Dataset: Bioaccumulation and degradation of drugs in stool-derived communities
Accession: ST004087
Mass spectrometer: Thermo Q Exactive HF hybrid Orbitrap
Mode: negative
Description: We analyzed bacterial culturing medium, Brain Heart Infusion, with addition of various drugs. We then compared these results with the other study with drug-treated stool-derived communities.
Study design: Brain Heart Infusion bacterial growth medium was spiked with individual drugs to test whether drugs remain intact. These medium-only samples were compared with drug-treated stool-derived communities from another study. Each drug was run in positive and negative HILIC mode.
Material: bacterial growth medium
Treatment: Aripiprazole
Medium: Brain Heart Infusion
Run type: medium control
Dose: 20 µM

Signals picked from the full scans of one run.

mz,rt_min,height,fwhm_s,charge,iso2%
403.184,1.16,2.2e5,17,-,-
316.065,1.16,2.1e5,6,-,-
273.146,1.16,1.6e5,12,-,-
371.055,1.16,1.3e5,5,-,-
203.997,1.17,4.3e5,8,-,-
230.067,1.17,4.0e5,9,-,-
179.038,1.17,3.2e5,10,-,-
182.093,1.18,3.6e5,7,-,-
227.169,1.18,2.7e5,3,-,-
186.077,1.18,2.4e5,10,-,-
296.125,1.18,1.4e5,11,-,-
211.072,1.18,1.3e6,5,-,-
175.061,1.18,5.9e5,11,-,-
326.111,1.18,1.6e5,8,-,-
199.072,1.19,1.4e5,12,-,-
80.916,1.20,7.9e5,2,-,-
78.918,1.20,7.0e5,2,-,-
157.011,1.20,1.9e5,11,-,-
378.162,1.20,1.7e5,18,-,-
185.056,1.20,1.4e5,10,-,-
213.124,1.21,7.2e5,15,1,-
258.092,1.21,3.0e5,8,-,-
310.097,1.21,2.4e5,8,-,-
335.092,1.21,2.4e5,9,-,-
389.147,1.21,1.5e5,6,-,-
229.083,1.21,1.5e5,12,-,-
226.120,1.22,4.3e5,9,-,-
206.013,1.22,2.0e5,12,-,-
362.111,1.22,1.4e5,10,-,-
204.041,1.23,1.1e6,5,1,-
364.152,1.23,1.9e5,7,-,-
164.035,1.23,1.5e5,11,-,-
239.077,1.23,1.9e5,5,-,-
160.051,1.23,1.8e5,5,-,-
319.945,1.23,1.5e5,5,-,-
317.948,1.23,1.5e5,5,-,-
100.933,1.24,8.7e5,15,-,-
320.125,1.24,5.3e5,8,1,-
345.121,1.24,5.0e5,9,1,-
149.045,1.24,4.7e5,5,-,-
171.946,1.24,3.4e5,15,-,-
195.051,1.24,2.9e5,6,-,-
356.044,1.24,2.5e5,5,-,-
131.034,1.24,2.0e5,10,-,-
102.055,1.25,7.0e5,1,-,-
354.046,1.25,2.3e5,5,-,-
300.119,1.25,2.2e5,9,-,-
197.012,1.25,1.6e5,7,-,-
115.920,1.25,8.8e5,15,-,-
379.041,1.25,5.5e5,7,1,95
230.970,1.25,1.7e5,5,-,-
228.972,1.26,1.6e5,10,-,-
299.115,1.27,1.3e6,9,-,-
311.044,1.27,2.7e5,6,-,-
333.083,1.27,1.9e5,7,-,-
454.182,1.27,1.7e5,15,-,-
229.119,1.27,6.2e5,11,1,-
226.986,1.27,3.1e5,5,-,-
309.046,1.27,2.9e5,6,-,-
227.042,1.27,2.7e5,6,-,-
259.055,1.27,1.9e5,3,-,-
444.182,1.27,1.8e5,9,-,-
339.120,1.27,1.6e5,8,-,-
456.219,1.27,1.6e5,7,-,-
373.173,1.28,3.2e5,4,-,-
321.071,1.28,2.3e5,5,-,-
527.227,1.28,2.1e5,11,-,-
115.920,1.29,1.0e6,2,-,-
287.004,1.29,7.4e5,7,1,93
257.114,1.29,5.8e5,9,-,-
435.189,1.29,3.7e5,6,1,-
89.039,1.29,2.9e5,6,-,-
89.009,1.29,2.5e5,3,-,-
276.120,1.29,2.1e5,4,-,-
224.988,1.30,3.6e5,5,-,-
568.300,1.30,1.7e5,9,-,-
450.189,1.30,1.4e5,8,-,-
307.030,1.30,2.5e5,9,-,-
239.140,1.30,1.7e5,6,-,-
198.038,1.30,1.6e5,6,-,-
261.109,1.31,2.0e5,4,-,-
115.920,1.32,1.1e6,3,-,-
227.168,1.32,2.7e5,11,-,-
182.824,1.32,1.9e5,9,-,-
452.087,1.32,1.4e5,8,-,-
177.040,1.32,6.5e5,12,-,-
380.146,1.32,5.3e5,5,1,-
394.099,1.32,5.1e5,7,-,-
396.096,1.32,3.9e5,10,1,-
358.162,1.32,3.0e5,6,-,-
309.028,1.32,2.5e5,7,-,-
373.607,1.32,2.1e5,3,-,-
289.012,1.32,1.8e5,8,-,-
204.791,1.32,1.7e5,11,-,-
275.981,1.32,1.6e5,7,-,-
287.705,1.32,1.5e5,8,-,-
338.136,1.32,1.5e5,5,-,-
229.976,1.32,1.3e5,8,-,-
377.603,1.32,1.3e5,7,-,-
182.045,1.33,5.5e5,8,1,-
